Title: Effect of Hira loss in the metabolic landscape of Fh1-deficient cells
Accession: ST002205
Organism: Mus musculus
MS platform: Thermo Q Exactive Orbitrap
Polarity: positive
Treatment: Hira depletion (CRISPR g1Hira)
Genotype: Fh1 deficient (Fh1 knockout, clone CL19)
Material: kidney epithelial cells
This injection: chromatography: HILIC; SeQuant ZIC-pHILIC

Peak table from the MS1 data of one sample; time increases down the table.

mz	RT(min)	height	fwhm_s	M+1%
212.116	4.67	4.1e5	21	-
446.167	4.67	4.0e5	88	-
184.073	4.67	2.1e5	13	-
114.091	4.69	1.5e6	220	-
98.984	4.69	4.3e5	29	-
656.251	4.69	3.9e5	69	-
188.175	4.69	3.6e5	75	-
169.097	4.69	2.9e5	46	-
200.173	4.69	2.3e5	40	-
110.060	4.69	2.0e5	34	-
90.091	4.71	1.9e6	91	-
424.186	4.71	8.0e5	79	-
428.275	4.71	6.4e5	68	-
405.199	4.71	5.1e5	61	-
111.055	4.71	4.8e5	269	-
174.992	4.71	2.4e5	51	-
128.082	4.71	2.4e5	8	-
190.050	4.71	2.3e5	18	-
186.112	4.71	2.2e5	18	-
237.169	4.71	1.9e5	11	-
374.062	4.73	3.9e5	46	-
212.078	4.73	3.5e5	40	-
285.180	4.73	2.9e5	40	-
119.016	4.75	3.4e5	13	-
138.055	4.75	3.0e5	29	-
275.258	4.77	2.7e5	32	-
172.133	4.77	2.4e5	5	-
205.107	4.77	2.3e5	19	-
328.201	4.77	2.2e5	6	-
211.108	4.77	2.0e5	8	-
253.179	4.79	2.2e5	16	-
246.123	4.83	2.2e5	15	-
183.101	4.83	2.1e5	35	-
382.200	4.85	1.2e6	112	-
180.102	4.85	2.7e5	50	-
447.160	4.85	2.3e5	14	-
118.065	4.87	4.6e5	19	-
286.201	4.87	4.3e5	68	-
409.186	4.87	3.8e5	9	-
299.160	4.87	2.1e5	34	-
